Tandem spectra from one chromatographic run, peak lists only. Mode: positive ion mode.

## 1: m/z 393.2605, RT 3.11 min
data <- data.frame(mz = c(335.098, 187.071, 331.115, 207.132, 227.968, 139.052, 245.096, 285.105, 327.123, 335.164, 159.065, 319.111, 391.227, 121.077),
  intensity = c(999, 940, 862, 842, 842, 803, 764, 725, 725, 725, 705, 647, 627, 568))

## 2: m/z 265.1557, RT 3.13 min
data <- data.frame(mz = c(205.084, 173.059, 217.083, 190.063, 145.064, 157.059, 175.037, 245.137, 207.096, 91.054, 172.066, 103.049, 107.048, 206.091),
  intensity = c(999, 945, 859, 529, 475, 459, 443, 410, 400, 308, 308, 297, 297, 297))

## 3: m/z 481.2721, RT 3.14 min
data <- data.frame(mz = c(137.058, 297.106, 433.160, 239.068, 205.058, 364.034, 479.253, 285.110, 182.067, 286.126, 225.095, 265.085, 138.029, 217.129),
  intensity = c(999, 750, 682, 400, 370, 341, 341, 331, 292, 288, 273, 273, 268, 253))

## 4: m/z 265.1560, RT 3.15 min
data <- data.frame(mz = c(205.086, 173.058, 217.087, 206.089, 190.063, 203.070, 145.067, 115.053, 235.098, 188.079, 263.127, 218.090, 156.056, 128.058),
  intensity = c(999, 971, 403, 302, 267, 218, 197, 145, 118, 115, 109, 100, 96, 83))

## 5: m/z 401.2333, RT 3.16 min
data <- data.frame(mz = c(217.084, 383.148, 156.052, 247.089, 384.149, 331.120, 351.121, 262.105, 276.080, 157.064, 147.149, 341.065, 259.067, 233.101),
  intensity = c(999, 571, 500, 433, 428, 401, 362, 340, 340, 335, 329, 318, 307, 291))

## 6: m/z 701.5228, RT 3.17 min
data <- data.frame(mz = c(331.104, 506.198, 636.140, 448.158, 572.193, 265.116, 219.077, 392.266, 509.170, 691.293, 159.080, 205.089, 401.215, 417.225),
  intensity = c(999, 999, 999, 958, 938, 918, 897, 877, 856, 856, 816, 816, 816, 795))

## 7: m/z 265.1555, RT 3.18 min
data <- data.frame(mz = c(205.085, 173.056, 107.048, 115.054, 190.145, 217.080, 116.061, 167.104, 209.117, 147.045, 156.055, 190.065, 150.098, 191.106),
  intensity = c(999, 319, 264, 225, 225, 225, 221, 221, 221, 213, 213, 213, 208, 200))

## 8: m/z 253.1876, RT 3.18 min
data <- data.frame(mz = c(207.103, 211.982, 193.972, 211.088, 129.089, 212.086, 117.086, 136.000, 201.083, 233.073, 202.120, 221.845, 165.022, 215.254),
  intensity = c(999, 982, 930, 930, 861, 844, 827, 827, 827, 827, 809, 792, 775, 758))

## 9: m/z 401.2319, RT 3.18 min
data <- data.frame(mz = c(211.094, 212.100, 310.090, 283.096, 202.056, 214.070, 209.046, 287.087, 393.710, 272.179, 341.091, 124.053, 311.097, 173.067),
  intensity = c(999, 463, 331, 327, 283, 263, 249, 244, 244, 239, 239, 234, 234, 224))

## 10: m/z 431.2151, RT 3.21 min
data <- data.frame(mz = c(364.148, 255.107, 115.035, 391.325, 241.038, 245.070, 269.138, 429.144, 334.072, 215.064, 186.986, 225.030, 349.067, 410.175),
  intensity = c(999, 940, 823, 764, 749, 734, 734, 734, 720, 705, 676, 676, 661, 661))

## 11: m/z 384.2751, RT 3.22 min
data <- data.frame(mz = c(373.713, 373.210, 220.076, 374.206, 123.082, 288.103, 173.082, 140.063, 219.151, 381.189, 199.093, 144.075, 341.241, 138.052),
  intensity = c(999, 789, 628, 590, 533, 533, 476, 466, 466, 457, 428, 419, 419, 400))

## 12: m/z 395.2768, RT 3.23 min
data <- data.frame(mz = c(393.233, 317.747, 137.079, 209.069, 168.075, 206.036, 357.187, 208.075, 326.051, 288.975, 393.654, 371.129, 210.092, 189.996),
  intensity = c(999, 662, 651, 581, 500, 476, 476, 453, 453, 430, 418, 407, 395, 383))

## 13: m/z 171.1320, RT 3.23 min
data <- data.frame(mz = c(130.013, 131.999, 113.958, 145.949, 116.970),
  intensity = c(999, 720, 704, 672, 590))

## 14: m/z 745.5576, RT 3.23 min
data <- data.frame(mz = c(619.315, 742.430, 137.058, 332.125, 398.056, 576.207, 676.950, 223.089, 243.963, 307.158, 340.004, 545.181, 419.182, 701.748),
  intensity = c(999, 852, 691, 676, 676, 676, 676, 617, 617, 617, 617, 617, 602, 602))

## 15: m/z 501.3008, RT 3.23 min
data <- data.frame(mz = c(498.158, 197.060, 239.062, 307.130, 498.816, 323.140, 440.061, 98.061, 487.588, 259.095, 142.936, 171.109, 435.992, 439.134),
  intensity = c(999, 837, 837, 675, 621, 594, 594, 580, 580, 567, 553, 553, 553, 553))

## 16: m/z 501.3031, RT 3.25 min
data <- data.frame(mz = c(149.061, 365.082, 392.077, 175.072, 302.119, 305.129, 424.237, 189.076, 217.094, 283.163, 371.237, 281.118, 345.130, 107.071),
  intensity = c(999, 820, 820, 805, 775, 775, 775, 745, 745, 730, 730, 656, 656, 641))

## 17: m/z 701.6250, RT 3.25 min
data <- data.frame(mz = c(534.531, 445.214, 610.740, 699.368, 307.162, 453.281, 352.925, 356.229, 460.161, 683.500, 668.241, 142.026, 401.119, 137.062),
  intensity = c(999, 739, 698, 643, 630, 616, 602, 589, 589, 589, 575, 561, 520, 506))

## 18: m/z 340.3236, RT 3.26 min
data <- data.frame(mz = c(181.046, 179.907, 331.748, 228.157, 317.061, 133.097, 151.038, 201.919, 274.706, 239.102, 321.679, 250.952, 205.124, 300.106),
  intensity = c(999, 642, 642, 594, 594, 583, 547, 547, 547, 523, 523, 511, 500, 476))

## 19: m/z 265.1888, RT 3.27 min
data <- data.frame(mz = c(205.087, 263.121, 209.118, 207.149, 215.061, 245.136, 159.115, 98.974, 191.103, 242.111, 210.118, 131.071, 173.871),
  intensity = c(999, 564, 467, 427, 411, 403, 387, 379, 346, 346, 322, 290, 282))

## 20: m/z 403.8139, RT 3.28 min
data <- data.frame(mz = c(395.227, 382.122, 205.018, 347.066, 360.127, 371.202, 372.115, 227.068, 213.006, 367.123, 123.078, 394.654, 283.086, 396.732),
  intensity = c(999, 268, 231, 209, 201, 201, 194, 190, 186, 186, 183, 183, 179, 175))

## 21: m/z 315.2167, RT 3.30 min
data <- data.frame(mz = c(107.046, 133.063, 297.156, 315.221, 177.090, 236.075, 149.054, 191.109, 121.062, 103.053, 108.045, 223.062, 245.068, 191.087),
  intensity = c(999, 918, 347, 339, 309, 270, 244, 227, 219, 201, 201, 201, 193, 189))

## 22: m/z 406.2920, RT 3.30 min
data <- data.frame(mz = c(395.228, 261.143, 347.214, 362.222, 387.285, 395.789, 148.045, 165.091, 266.121, 221.105, 173.124, 373.202, 205.126, 404.246),
  intensity = c(999, 840, 840, 840, 824, 808, 793, 793, 777, 745, 729, 729, 713, 713))

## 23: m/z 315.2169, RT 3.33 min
data <- data.frame(mz = c(133.064, 166.074, 107.046, 228.040, 203.023, 253.119, 275.062, 176.079, 281.081, 297.204, 134.065, 238.091, 237.097, 180.142),
  intensity = c(999, 833, 736, 570, 491, 491, 482, 447, 447, 447, 421, 412, 403, 394))

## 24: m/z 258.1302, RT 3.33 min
data <- data.frame(mz = c(109.108, 132.056, 222.097, 238.887, 139.987, 151.910, 223.038, 238.152, 203.148, 195.032, 170.012, 197.113, 221.123, 203.105),
  intensity = c(999, 876, 876, 859, 841, 736, 701, 648, 631, 613, 578, 578, 578, 561))

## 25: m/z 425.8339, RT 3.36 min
data <- data.frame(mz = c(284.152, 103.063, 196.011, 177.107, 155.100, 167.086, 424.220, 243.147, 417.754, 289.032, 262.025, 227.158, 411.288, 249.080),
  intensity = c(999, 886, 886, 838, 822, 822, 789, 774, 774, 725, 709, 693, 693, 677))

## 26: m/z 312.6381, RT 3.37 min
data <- data.frame(mz = c(279.134, 297.144, 153.097, 254.968, 243.038, 273.050, 282.103, 185.100, 125.017, 281.091, 301.079, 223.110, 263.185, 220.021),
  intensity = c(999, 490, 476, 449, 422, 422, 375, 369, 349, 349, 342, 335, 335, 329))

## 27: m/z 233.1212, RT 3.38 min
data <- data.frame(mz = c(231.085, 158.957, 231.191, 193.994, 231.169, 100.963),
  intensity = c(999, 908, 908, 727, 704, 659))

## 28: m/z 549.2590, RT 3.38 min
data <- data.frame(mz = c(421.140, 503.270, 526.996, 533.887, 388.171, 165.070, 286.074, 235.022, 290.920, 391.176, 188.071, 527.347, 267.155, 451.949),
  intensity = c(999, 893, 862, 787, 772, 757, 741, 711, 711, 666, 651, 636, 620, 605))

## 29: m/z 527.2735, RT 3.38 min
data <- data.frame(mz = c(181.049, 343.102, 185.081, 182.051, 140.046, 199.059, 325.092, 211.085, 124.047, 409.209, 183.035, 326.080, 354.149, 245.143),
  intensity = c(999, 569, 549, 358, 342, 310, 287, 251, 231, 227, 219, 219, 219, 215))

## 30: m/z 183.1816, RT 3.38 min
data <- data.frame(mz = c(156.137, 157.138, 141.956, 98.996, 141.980, 135.081, 97.965, 181.078, 100.071, 109.019, 165.060, 140.985, 125.093, 169.051),
  intensity = c(999, 317, 170, 162, 140, 138, 125, 125, 121, 118, 116, 113, 108, 106))

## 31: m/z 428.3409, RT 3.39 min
data <- data.frame(mz = c(221.127, 326.112, 426.238, 397.093, 326.828, 233.077, 309.198, 176.098, 199.117, 417.750, 304.101, 411.200, 411.297, 133.083),
  intensity = c(999, 971, 956, 898, 869, 826, 826, 811, 782, 768, 753, 753, 753, 681))

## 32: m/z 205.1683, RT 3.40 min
data <- data.frame(mz = c(178.119, 183.084, 182.078, 176.093, 189.128, 170.085, 178.015, 179.124, 143.975, 144.956, 196.124, 149.093, 197.128, 177.124),
  intensity = c(999, 118, 109, 95, 93, 87, 86, 86, 82, 78, 76, 73, 73, 66))

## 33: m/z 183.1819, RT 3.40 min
data <- data.frame(mz = c(156.137, 97.967, 157.140, 155.169, 159.965, 101.935, 155.973, 160.973, 141.947, 172.076, 96.072, 128.110, 147.115, 97.990),
  intensity = c(999, 153, 101, 90, 90, 88, 87, 77, 76, 72, 68, 63, 63, 58))

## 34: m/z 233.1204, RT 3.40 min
data <- data.frame(mz = c(226.119, 231.161, 162.983, 192.979, 231.078, 209.078, 179.113, 193.992, 158.957, 175.146, 230.251),
  intensity = c(999, 851, 833, 814, 759, 722, 629, 592, 555, 518, 314))

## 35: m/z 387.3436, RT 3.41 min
data <- data.frame(mz = c(205.131, 182.057, 219.086, 206.130, 123.045, 372.058, 385.190, 173.090, 280.885, 336.152, 221.153, 204.031, 213.090, 281.111),
  intensity = c(999, 218, 210, 202, 198, 175, 171, 167, 167, 167, 159, 155, 148, 148))

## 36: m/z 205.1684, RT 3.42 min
data <- data.frame(mz = c(178.119, 179.125, 187.161, 163.070, 177.074, 172.066, 94.071, 128.948, 187.101, 149.015, 146.980, 197.052, 196.137, 145.928),
  intensity = c(999, 251, 151, 142, 139, 136, 124, 124, 121, 106, 103, 77, 68, 62))

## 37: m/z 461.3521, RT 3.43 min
data <- data.frame(mz = c(458.783, 188.104, 420.079, 457.809, 124.082, 232.129, 354.051, 133.087, 298.169, 254.145, 381.108, 177.113, 199.124, 364.710),
  intensity = c(999, 802, 790, 755, 720, 720, 709, 697, 697, 685, 674, 628, 615, 592))

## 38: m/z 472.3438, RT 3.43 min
data <- data.frame(mz = c(470.275, 469.788, 461.262, 469.265, 452.257, 243.103, 222.091, 166.089, 408.738, 463.771, 307.096, 308.129, 393.236, 251.085),
  intensity = c(999, 722, 520, 493, 458, 423, 409, 396, 388, 347, 340, 333, 333, 305))

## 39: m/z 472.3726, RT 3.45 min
data <- data.frame(mz = c(243.154, 244.153, 221.142, 233.119, 470.279, 199.127, 265.155, 323.130, 429.103, 421.132, 361.734, 462.264, 133.084, 291.151),
  intensity = c(999, 806, 783, 772, 704, 681, 681, 670, 670, 647, 636, 579, 568, 545))

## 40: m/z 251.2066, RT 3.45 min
data <- data.frame(mz = c(249.140, 195.093, 209.196, 215.076, 166.986, 153.099, 184.011, 214.918, 159.115, 203.974, 249.080, 189.090, 134.097, 192.070),
  intensity = c(999, 743, 685, 685, 616, 593, 557, 557, 476, 476, 465, 453, 430, 430))

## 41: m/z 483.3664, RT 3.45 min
data <- data.frame(mz = c(481.796, 177.113, 231.119, 461.294, 480.805, 481.278, 298.166, 461.264, 243.150, 139.045, 342.194, 459.283, 188.098, 339.121),
  intensity = c(999, 793, 637, 627, 617, 607, 598, 578, 568, 558, 529, 529, 519, 509))

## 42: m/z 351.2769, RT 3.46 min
data <- data.frame(mz = c(289.121, 349.197, 291.161, 349.160, 291.936, 230.865, 233.086, 325.157, 219.083, 283.100, 249.146, 333.211, 191.062, 333.124),
  intensity = c(999, 999, 781, 734, 702, 687, 687, 671, 656, 624, 562, 562, 547, 531))

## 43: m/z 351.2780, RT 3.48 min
data <- data.frame(mz = c(175.085, 194.965, 209.087, 267.018, 349.202, 336.232, 293.147, 341.095, 349.094, 310.007, 276.060, 349.179, 349.272, 218.118),
  intensity = c(999, 845, 799, 799, 784, 768, 738, 722, 707, 692, 676, 676, 630, 584))

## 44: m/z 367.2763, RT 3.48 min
data <- data.frame(mz = c(365.195, 309.168, 251.127, 163.093, 339.117, 135.080, 336.094, 95.043, 262.154, 264.763, 283.083, 232.081, 293.171, 350.202),
  intensity = c(999, 926, 738, 572, 551, 531, 520, 500, 500, 478, 468, 458, 447, 426))

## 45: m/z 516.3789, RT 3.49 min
data <- data.frame(mz = c(513.801, 514.312, 505.287, 409.652, 514.800, 514.278, 491.260, 501.388, 298.156, 337.138, 157.101, 210.119, 471.032, 166.092),
  intensity = c(999, 906, 582, 460, 453, 438, 417, 402, 395, 388, 381, 374, 374, 367))

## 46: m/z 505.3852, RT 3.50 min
data <- data.frame(mz = c(133.084, 483.777, 499.692, 144.075, 168.106, 503.315, 221.136, 271.035, 503.816, 177.112, 489.220, 409.237, 423.979, 273.083),
  intensity = c(999, 792, 743, 707, 707, 707, 634, 634, 634, 621, 621, 609, 609, 597))

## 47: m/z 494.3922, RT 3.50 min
data <- data.frame(mz = c(221.140, 265.178, 133.085, 199.133, 309.193, 294.081, 243.156, 211.985, 256.151, 287.189, 353.711, 439.262, 340.210, 425.254),
  intensity = c(999, 701, 681, 596, 423, 377, 357, 351, 351, 351, 351, 351, 344, 344))

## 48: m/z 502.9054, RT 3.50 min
data <- data.frame(mz = c(177.112, 461.265, 290.069, 460.759, 491.233, 231.125, 232.129, 367.131, 501.208, 265.161, 395.069, 133.084, 210.116, 309.198),
  intensity = c(999, 999, 966, 917, 917, 901, 851, 851, 851, 835, 835, 786, 786, 786))

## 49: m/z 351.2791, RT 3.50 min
data <- data.frame(mz = c(293.132, 349.118, 334.134, 227.146, 235.101, 278.130, 203.951, 295.232, 273.146, 275.063, 152.025, 154.904, 242.000, 205.127),
  intensity = c(999, 933, 828, 683, 683, 657, 644, 644, 591, 578, 552, 539, 539, 526))

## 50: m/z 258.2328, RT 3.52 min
data <- data.frame(mz = c(151.016, 215.140, 217.120, 121.061, 168.987, 173.101, 187.054, 199.113, 214.125, 213.134, 161.903, 171.078, 217.155, 151.143),
  intensity = c(999, 946, 911, 877, 859, 842, 789, 771, 754, 736, 719, 701, 701, 666))

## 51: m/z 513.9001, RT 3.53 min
data <- data.frame(mz = c(505.305, 403.122, 511.348, 327.122, 211.076, 391.065, 499.274, 177.111, 309.180, 512.354, 167.011, 360.116, 510.388, 243.146),
  intensity = c(999, 833, 833, 818, 803, 803, 787, 772, 757, 757, 742, 727, 727, 712))

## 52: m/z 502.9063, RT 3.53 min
data <- data.frame(mz = c(473.891, 327.079, 453.002, 468.307, 486.385, 501.143, 233.152, 243.150, 340.107, 221.120, 500.155, 272.206, 440.099, 491.705),
  intensity = c(999, 891, 876, 845, 845, 845, 799, 799, 799, 753, 753, 707, 707, 707))

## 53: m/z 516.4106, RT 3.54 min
data <- data.frame(mz = c(133.085, 177.110, 327.209, 191.142, 243.152, 443.138, 514.319, 331.716, 120.083, 287.175, 293.085, 221.138, 299.063, 456.171),
  intensity = c(999, 579, 453, 421, 421, 414, 401, 395, 375, 368, 368, 355, 355, 315))

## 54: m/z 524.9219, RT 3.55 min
data <- data.frame(mz = c(298.176, 522.969, 210.118, 481.155, 163.037, 296.200, 259.099, 356.222, 498.496, 254.133, 395.211, 481.933, 522.261, 133.082),
  intensity = c(999, 862, 835, 794, 725, 725, 712, 698, 698, 685, 685, 685, 671, 657))

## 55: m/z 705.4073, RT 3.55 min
data <- data.frame(mz = c(181.047, 343.099, 182.054, 377.249, 199.060, 393.193, 274.037, 249.089, 397.176, 332.147, 577.173, 141.046, 317.173, 390.967),
  intensity = c(999, 883, 363, 331, 326, 310, 305, 294, 268, 258, 258, 247, 247, 247))

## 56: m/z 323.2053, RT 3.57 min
data <- data.frame(mz = c(141.124, 245.102, 321.173, 127.112, 155.077, 321.133, 279.043, 124.988, 143.095, 285.284, 321.231, 282.183, 290.211, 207.089),
  intensity = c(999, 999, 999, 959, 959, 959, 921, 901, 901, 881, 881, 861, 861, 842))

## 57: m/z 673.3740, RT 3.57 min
data <- data.frame(mz = c(181.049, 343.100, 331.150, 199.060, 317.152, 221.140, 327.165, 480.719, 303.161, 670.273, 137.059, 167.068, 615.588, 182.053),
  intensity = c(999, 727, 400, 265, 219, 212, 205, 205, 198, 198, 195, 195, 195, 191))

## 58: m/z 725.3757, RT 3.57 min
data <- data.frame(mz = c(566.690, 196.912, 190.062, 143.105, 148.164, 189.051, 249.045, 651.162, 405.254, 160.995, 399.157, 713.083, 256.125, 464.272),
  intensity = c(999, 982, 964, 948, 896, 896, 896, 879, 861, 844, 844, 844, 809, 775))

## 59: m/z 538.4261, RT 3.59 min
data <- data.frame(mz = c(221.136, 536.225, 145.966, 353.209, 199.129, 447.168, 167.070, 310.999, 449.220, 161.058, 521.982, 253.106, 386.143, 521.278),
  intensity = c(999, 530, 521, 513, 495, 478, 460, 443, 435, 426, 426, 417, 417, 417))

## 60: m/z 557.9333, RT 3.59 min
data <- data.frame(mz = c(549.326, 463.073, 331.209, 265.171, 356.913, 269.060, 254.879, 503.341, 542.027, 204.071, 225.075, 333.171, 555.307, 556.173),
  intensity = c(999, 701, 605, 538, 538, 528, 519, 519, 519, 509, 480, 480, 461, 461))

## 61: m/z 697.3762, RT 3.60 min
data <- data.frame(mz = c(695.234, 355.114, 324.200, 568.971, 488.283, 509.215, 337.170, 693.372, 260.102, 653.652, 198.014, 694.728, 150.086, 369.135),
  intensity = c(999, 766, 543, 508, 500, 448, 439, 422, 388, 388, 379, 370, 362, 362))

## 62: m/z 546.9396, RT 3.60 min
data <- data.frame(mz = c(475.121, 545.236, 526.994, 188.109, 339.718, 518.094, 306.162, 133.084, 445.168, 487.158, 109.081, 494.294, 505.307, 151.038),
  intensity = c(999, 966, 934, 868, 852, 852, 819, 803, 803, 803, 753, 753, 737, 704))

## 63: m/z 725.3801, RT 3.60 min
data <- data.frame(mz = c(678.562, 682.995, 432.088, 489.189, 341.120, 384.210, 140.065, 223.035, 433.209, 524.098, 597.283, 538.429, 679.687, 698.179),
  intensity = c(999, 779, 749, 749, 735, 735, 720, 705, 705, 691, 691, 661, 661, 661))

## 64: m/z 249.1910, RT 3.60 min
data <- data.frame(mz = c(228.094, 131.007, 209.043, 104.051, 189.164, 228.973, 97.986, 210.074, 247.131, 247.078),
  intensity = c(999, 981, 981, 929, 859, 719, 701, 614, 596, 578))

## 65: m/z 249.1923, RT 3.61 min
data <- data.frame(mz = c(229.199, 128.112, 123.047, 236.809, 139.038, 220.094, 247.129, 247.086, 217.012, 114.969, 147.062, 237.082, 191.059, 216.139),
  intensity = c(999, 835, 761, 761, 746, 701, 686, 671, 656, 641, 641, 626, 582, 567))

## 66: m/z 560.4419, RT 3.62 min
data <- data.frame(mz = c(558.371, 287.178, 305.709, 543.590, 199.127, 133.082, 494.316, 113.057, 473.156, 223.139, 304.080, 318.113, 146.091, 272.104),
  intensity = c(999, 858, 820, 768, 756, 743, 743, 730, 730, 717, 717, 717, 691, 653))

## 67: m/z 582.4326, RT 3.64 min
data <- data.frame(mz = c(133.085, 209.077, 579.845, 580.347, 571.823, 124.075, 155.102, 551.351, 533.172, 357.147, 184.073, 366.121, 548.532, 99.041),
  intensity = c(999, 830, 742, 742, 641, 493, 459, 445, 412, 391, 378, 378, 378, 371))

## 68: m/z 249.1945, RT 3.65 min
data <- data.frame(mz = c(233.095, 218.977, 177.911, 184.968, 229.066, 191.027, 205.055, 118.995, 140.959, 247.150, 220.130, 231.079, 145.020, 247.128),
  intensity = c(999, 949, 932, 882, 882, 866, 866, 732, 732, 732, 649, 549, 533, 516))

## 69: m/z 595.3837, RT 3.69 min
data <- data.frame(mz = c(307.166, 283.164, 349.181, 593.313, 295.098, 409.197, 379.195, 187.107, 489.700, 188.105, 525.160, 173.090, 223.130, 327.133),
  intensity = c(999, 458, 430, 280, 274, 242, 235, 220, 197, 191, 191, 188, 181, 178))

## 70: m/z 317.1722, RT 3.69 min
data <- data.frame(mz = c(315.226, 243.091, 291.035, 173.116, 185.038, 259.099, 301.086, 273.218, 279.127, 295.102, 158.992, 257.177, 283.073, 201.007),
  intensity = c(999, 832, 817, 711, 681, 666, 666, 636, 636, 636, 621, 605, 605, 590))

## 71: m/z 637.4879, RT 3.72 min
data <- data.frame(mz = c(634.886, 452.761, 298.685, 555.920, 222.142, 320.189, 153.055, 224.127, 291.161, 431.753, 579.235, 271.150, 635.392, 177.116),
  intensity = c(999, 541, 532, 508, 459, 459, 451, 451, 451, 451, 418, 409, 409, 401))

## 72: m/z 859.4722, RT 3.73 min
data <- data.frame(mz = c(441.150, 459.185, 442.156, 443.152, 591.641, 405.106, 248.086, 183.003, 264.022, 335.197, 317.092, 210.086, 440.175, 429.148),
  intensity = c(999, 147, 129, 120, 120, 99, 96, 89, 89, 85, 83, 81, 80, 78))

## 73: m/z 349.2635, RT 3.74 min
data <- data.frame(mz = c(153.094, 281.085, 274.077, 347.144, 175.067, 287.125, 306.134, 329.098, 109.063, 235.174, 307.263, 347.248, 347.188, 211.134),
  intensity = c(999, 999, 965, 930, 913, 913, 862, 862, 827, 809, 793, 775, 724, 672))

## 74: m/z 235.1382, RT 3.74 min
data <- data.frame(mz = c(179.001, 120.939, 115.052, 195.096, 203.052, 217.088, 193.939, 223.166, 193.095, 233.160, 217.147, 131.048, 210.026, 140.839),
  intensity = c(999, 982, 949, 915, 915, 866, 782, 765, 716, 716, 649, 632, 632, 599))

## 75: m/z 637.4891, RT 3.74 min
data <- data.frame(mz = c(144.078, 505.254, 232.133, 133.977, 237.104, 515.810, 623.297, 634.902, 227.095, 223.129, 515.615, 635.217, 617.639, 277.182),
  intensity = c(999, 886, 870, 854, 854, 838, 838, 821, 789, 773, 773, 773, 741, 725))

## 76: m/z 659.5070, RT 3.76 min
data <- data.frame(mz = c(502.556, 221.147, 188.106, 240.082, 349.205, 637.964, 137.067, 656.082, 217.047, 327.695, 161.072, 195.984, 209.115, 657.298),
  intensity = c(999, 908, 848, 787, 787, 787, 772, 757, 742, 742, 727, 727, 727, 727))

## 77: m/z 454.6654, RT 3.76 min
data <- data.frame(mz = c(188.101, 210.115, 447.249, 452.306, 221.143, 212.133, 177.110, 309.191, 228.807, 294.918, 331.202, 425.151, 452.265, 111.067),
  intensity = c(999, 683, 529, 529, 514, 507, 463, 463, 441, 441, 426, 426, 411, 404))

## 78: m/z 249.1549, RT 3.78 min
data <- data.frame(mz = c(131.967, 143.093, 146.956, 158.115, 208.095, 158.995, 211.108, 200.119, 207.009, 207.055, 217.100, 131.094, 240.057),
  intensity = c(999, 999, 912, 890, 890, 869, 869, 847, 825, 587, 587, 456, 261))

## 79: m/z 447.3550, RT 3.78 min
data <- data.frame(mz = c(133.087, 243.147, 221.134, 385.198, 146.091, 166.090, 155.095, 144.076, 249.005, 343.001, 431.242, 387.184, 251.091, 268.131),
  intensity = c(999, 889, 749, 619, 599, 579, 569, 539, 529, 509, 490, 480, 470, 470))

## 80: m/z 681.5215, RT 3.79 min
data <- data.frame(mz = c(679.238, 233.062, 660.917, 456.142, 367.234, 191.071, 221.102, 317.170, 413.228, 487.659, 328.106, 283.150, 340.136, 132.068),
  intensity = c(999, 401, 364, 351, 327, 296, 296, 296, 296, 284, 278, 265, 265, 259))

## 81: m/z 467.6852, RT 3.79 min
data <- data.frame(mz = c(461.923, 221.138, 316.851, 320.186, 302.175, 465.245, 115.955, 301.850, 449.144, 437.228, 129.119, 243.150, 155.100, 335.219),
  intensity = c(999, 684, 603, 594, 585, 585, 576, 576, 567, 558, 549, 549, 540, 513))

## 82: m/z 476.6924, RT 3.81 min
data <- data.frame(mz = c(210.111, 474.945, 376.708, 144.075, 177.115, 133.067, 309.170, 215.070, 232.133, 254.139, 470.272, 133.086, 266.089, 315.196),
  intensity = c(999, 766, 691, 579, 560, 542, 542, 532, 532, 532, 532, 523, 523, 523))

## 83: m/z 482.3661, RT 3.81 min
data <- data.frame(mz = c(352.215, 155.095, 243.137, 377.125, 476.927, 438.014, 325.118, 398.990, 252.154, 373.202, 233.083, 276.151, 467.566, 475.148),
  intensity = c(999, 954, 865, 850, 850, 835, 820, 820, 805, 805, 790, 790, 790, 790))

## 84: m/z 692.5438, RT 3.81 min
data <- data.frame(mz = c(582.251, 343.111, 471.149, 688.221, 335.215, 639.165, 501.139, 283.170, 357.131, 518.221, 117.091, 690.718, 207.063, 265.165),
  intensity = c(999, 932, 916, 866, 849, 849, 832, 799, 799, 782, 749, 749, 733, 733))

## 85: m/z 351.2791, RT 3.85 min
data <- data.frame(mz = c(349.198, 349.159, 112.084, 211.062, 274.908, 153.087, 207.095, 275.172, 331.115, 121.057, 325.164, 249.112, 259.156, 292.082),
  intensity = c(999, 729, 640, 606, 606, 550, 550, 539, 494, 460, 426, 415, 415, 393))

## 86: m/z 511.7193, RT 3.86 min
data <- data.frame(mz = c(505.954, 506.302, 155.095, 177.111, 509.275, 166.087, 485.131, 509.574, 182.100, 435.237, 102.062, 221.144, 289.178, 191.040),
  intensity = c(999, 921, 911, 892, 621, 582, 563, 553, 543, 543, 524, 524, 524, 514))

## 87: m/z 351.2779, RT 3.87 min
data <- data.frame(mz = c(349.198, 218.174, 96.971, 207.140, 317.213, 172.073, 198.084, 219.177, 351.282, 310.161, 317.244, 349.286, 333.200, 326.101),
  intensity = c(999, 893, 787, 772, 742, 711, 666, 666, 666, 636, 636, 636, 621, 606))

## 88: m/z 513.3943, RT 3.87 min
data <- data.frame(mz = c(177.112, 287.684, 511.282, 505.965, 265.168, 342.710, 221.135, 254.144, 145.099, 470.782, 181.049, 287.162, 298.165, 506.988),
  intensity = c(999, 519, 504, 470, 456, 393, 373, 330, 320, 315, 301, 301, 301, 296))

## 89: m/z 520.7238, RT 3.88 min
data <- data.frame(mz = c(221.135, 133.088, 254.148, 232.129, 518.973, 177.113, 292.844, 512.016, 513.977, 102.068, 324.246, 506.270, 309.163, 386.209),
  intensity = c(999, 868, 841, 780, 745, 727, 684, 684, 631, 605, 543, 543, 517, 508))

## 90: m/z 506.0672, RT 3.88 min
data <- data.frame(mz = c(243.147, 221.137, 155.097, 133.083, 295.191, 438.756, 504.307, 279.815, 177.112, 290.113, 447.152, 232.148, 440.078, 203.097),
  intensity = c(999, 501, 472, 418, 289, 280, 276, 268, 242, 242, 242, 238, 238, 234))

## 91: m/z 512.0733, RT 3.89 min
data <- data.frame(mz = c(221.134, 199.122, 232.130, 218.104, 231.076, 346.207, 243.148, 365.212, 369.234, 136.049, 506.301, 509.974, 467.665, 495.299),
  intensity = c(999, 775, 775, 763, 741, 741, 730, 719, 707, 685, 685, 685, 674, 674))

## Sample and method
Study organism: Homo sapiens
MS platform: maXis
Project: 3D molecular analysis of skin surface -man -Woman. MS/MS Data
